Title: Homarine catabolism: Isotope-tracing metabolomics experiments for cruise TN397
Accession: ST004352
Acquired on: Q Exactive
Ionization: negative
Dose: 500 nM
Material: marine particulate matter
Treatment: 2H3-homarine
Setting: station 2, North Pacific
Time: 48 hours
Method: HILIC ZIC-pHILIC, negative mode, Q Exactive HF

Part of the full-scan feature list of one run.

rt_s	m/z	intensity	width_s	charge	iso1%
712	267.0723	6.1e4	14	-	-
712	200.0939	4.6e4	27	-	-
712	99.9691	4.5e4	17	-	-
713	116.0342	5.4e4	8	-	-
715	346.0562	2.4e5	17	-	-
715	171.1384	5.1e4	55	-	-
719	156.0559	5.2e4	17	-	-
720	188.0560	4.2e5	11	1	8
720	105.0447	4.1e5	52	-	-
720	121.0509	3.3e5	41	-	-
720	122.0350	2.5e5	29	-	-
720	161.0450	1.5e5	17	-	-
720	283.2645	1.1e5	32	-	-
720	161.0825	6.1e4	19	-	-
720	150.0301	5.7e4	17	-	-
720	228.0698	5.4e4	11	-	-
720	200.0938	5.4e4	7	-	-
720	169.0977	5.2e4	15	-	-
720	255.2331	1.4e5	154	-	-
720	137.0460	6.5e4	12	-	-
720	88.0393	5.7e4	8	-	-
720	94.0397	5.5e4	12	-	-
722	74.0235	5.2e5	17	-	-
722	61.0007	5.2e5	26	-	-
722	202.0030	1.2e5	18	-	-
722	61.0271	8.8e4	15	-	-
723	173.0562	4.5e4	13	-	-
724	61.9981	1.3e5	74	-	-
724	164.0823	5.4e4	62	-	-
724	337.0512	5.2e4	14	-	-
724	174.0666	4.8e4	27	-	-
725	143.1069	1.5e5	70	-	-
725	173.0826	1.3e5	9	-	-
725	63.9994	8.6e4	47	-	-
726	320.0114	1.7e5	17	-	-
726	82.9598	5.6e4	24	-	-
726	203.9915	5.4e4	18	-	-
727	103.0583	1.2e5	13	-	-
728	101.0597	2.5e5	69	-	-
728	147.0421	9.9e4	9	-	-
728	188.0229	7.7e4	17	-	-
728	200.0565	7.1e4	15	-	-
728	110.0237	5.7e4	62	-	-
729	61.1148	2.8e5	16	-	-
729	315.0688	2.5e5	14	1	28
729	168.0271	1.9e5	19	-	-
729	88.9869	6.0e4	14	-	-
729	331.0466	5.6e4	12	-	-
729	161.0824	5.6e4	9	-	-
729	117.0910	5.0e4	62	-	-
730	341.1092	2.6e5	11	-	-
730	488.1626	1.0e5	10	-	-
730	61.0367	7.4e4	17	-	-
730	94.0035	5.9e4	14	-	-
731	66.0085	2.8e5	6	-	-
731	61.0271	1.1e5	17	-	-
731	194.9964	1.0e5	7	-	-
731	112.0142	6.3e4	35	-	-
731	183.0671	6.1e4	62	-	-
731	227.0641	5.1e4	11	-	-
731	225.0892	5.1e4	17	-	-
732	82.0399	5.4e5	102	-	-
732	186.0253	4.3e5	18	-	-
732	214.0801	9.2e4	15	-	-
732	272.0544	8.5e4	12	-	-
732	98.0348	7.9e4	40	-	-
732	315.0806	7.3e4	17	-	-
732	104.0243	5.5e4	8	-	-
732	61.0106	5.3e4	12	-	-
733	217.0827	1.4e5	16	-	-
733	107.0371	6.2e4	21	-	-
735	135.9700	6.0e4	41	-	-
736	61.0173	4.0e5	5	-	-
737	91.0210	3.3e5	82	-	-
737	181.0136	1.7e5	14	-	-
738	87.0440	4.3e5	112	-	-
738	131.0352	2.1e5	7	-	-
738	61.0046	8.7e4	19	-	-
738	237.1244	8.2e4	96	-	-
740	122.0349	2.3e5	11	-	-
740	174.9541	6.1e4	26	-	-
740	77.9684	4.8e4	29	-	-
741	208.9342	2.6e5	20	-	-
741	339.0245	7.1e4	8	-	-
742	174.0878	1.2e5	10	-	-
742	131.0816	9.7e4	10	-	-
743	160.0607	4.1e5	13	-	-
743	116.9275	2.0e5	56	-	-
743	134.9597	1.6e5	54	-	-
744	159.0293	9.6e4	11	-	-
744	232.9247	5.0e4	24	-	-
744	99.0077	4.7e4	14	-	-
744	154.9466	2.4e5	27	-	-
745	131.0342	3.9e5	11	-	-
745	173.9569	9.8e4	18	-	-
745	115.0291	5.2e4	10	-	-
745	155.0355	4.9e4	7	-	-
747	115.0027	7.5e4	14	-	-
748	122.0349	3.1e5	6	-	-
748	244.0592	1.2e5	17	-	-
748	61.0271	8.9e4	29	-	-
748	61.0367	6.0e4	6	-	-
748	174.0667	5.3e4	19	-	-
748	215.0096	5.0e4	9	-	-
749	182.0583	9.9e4	14	-	-
749	230.0006	4.8e4	8	-	-
750	172.0096	1.6e5	10	-	-
750	78.9579	9.2e4	19	-	-
750	137.0459	4.8e4	15	-	-
750	187.0243	4.4e4	6	-	-
751	88.0393	3.4e5	12	-	-
751	273.0386	4.7e4	6	-	-
751	191.0567	4.5e4	12	-	-
752	235.9535	5.4e4	33	-	-
752	154.0113	4.7e4	16	-	-
753	81.0447	4.2e5	97	-	-
753	145.0689	6.3e4	11	-	-
754	61.0174	4.4e5	9	-	-
755	82.0287	4.2e5	52	-	-
755	122.0350	3.5e5	8	-	-
755	107.0370	7.5e4	20	-	-
756	227.0577	5.4e4	15	-	-
756	171.1383	4.6e4	21	-	-
756	98.9729	4.6e4	33	-	-
757	61.0039	8.7e4	5	-	-
757	97.0033	4.5e4	11	-	-
760	306.0501	5.7e4	16	-	-
763	61.0366	6.0e4	9	-	-
764	134.0462	6.8e4	21	-	-
765	174.0405	4.9e4	14	-	-
766	245.1145	5.5e4	10	-	-
767	104.0242	9.8e4	6	-	-
768	134.0350	5.8e5	8	1	6
768	95.0604	7.0e4	16	-	-
768	176.0823	5.8e4	13	-	-
768	135.0191	5.2e4	8	-	-
769	163.0618	6.3e5	18	-	-
769	121.0509	6.2e5	7	-	-
769	122.0349	6.2e5	21	1	5
769	81.0446	6.2e5	7	-	-
769	123.0554	5.6e5	63	-	-
769	130.0401	5.3e5	46	1	11
769	95.0240	5.2e5	40	-	-
769	133.0510	5.0e5	29	-	-
769	118.0400	4.9e5	28	-	-
769	110.0349	4.8e5	45	-	-
769	157.0512	4.6e5	12	1	8
769	124.0506	4.5e5	45	-	-
769	107.0240	4.5e5	29	-	-
769	159.0669	4.3e5	29	-	-
769	171.0670	4.2e5	18	-	-
769	65.9973	4.0e5	23	-	-
769	90.0086	4.0e5	19	-	-
769	99.0189	3.6e5	98	-	-
769	108.0192	3.6e5	28	-	-
769	93.0083	3.4e5	29	-	-
769	147.0668	3.4e5	12	-	-
769	175.0619	3.2e5	28	-	-
769	98.0236	3.2e5	47	-	-
769	162.0665	2.9e5	18	-	-
769	121.0397	2.7e5	45	-	-
769	186.0780	2.5e5	29	-	-
769	149.0460	2.4e5	10	-	-
769	189.0777	2.2e5	9	-	-
769	177.0776	2.2e5	13	-	-
769	84.0192	2.2e5	10	-	-
769	144.0559	2.1e5	11	-	-
769	96.0556	2.1e5	18	-	-
769	172.0622	2.1e5	10	-	-
769	173.0826	2.0e5	28	-	-
769	89.0133	2.0e5	30	-	-
769	146.0715	2.0e5	28	-	-
769	152.0457	1.8e5	11	-	-
769	146.0351	1.8e5	7	-	-
769	134.0714	1.7e5	11	-	-
769	108.0556	1.7e5	18	-	-
769	161.0460	1.7e5	18	-	-
769	190.0729	1.6e5	12	-	-
769	140.0456	1.6e5	16	-	-
769	135.0554	1.6e5	13	-	-
769	198.0781	1.5e5	29	-	-
769	80.9157	1.4e5	146	-	-
769	173.0462	1.4e5	12	-	-
769	202.0731	1.3e5	11	-	-
769	139.0504	1.3e5	11	-	-
769	135.0667	1.3e5	26	-	-
769	119.0604	1.3e5	29	-	-
769	138.0300	1.3e5	29	-	-
769	135.0303	1.3e5	6	-	-
769	100.0393	1.2e5	45	-	-
769	120.0193	1.2e5	18	-	-
769	158.0465	1.2e5	11	-	-
769	165.0775	1.2e5	23	-	-
769	123.0190	1.1e5	18	-	-
769	216.0889	1.1e5	29	-	-
769	160.0621	1.1e5	12	-	-
769	164.0458	1.1e5	17	-	-
769	184.0623	1.0e5	30	-	-
769	84.0272	1.0e5	15	-	-
769	150.0301	9.5e4	29	-	-
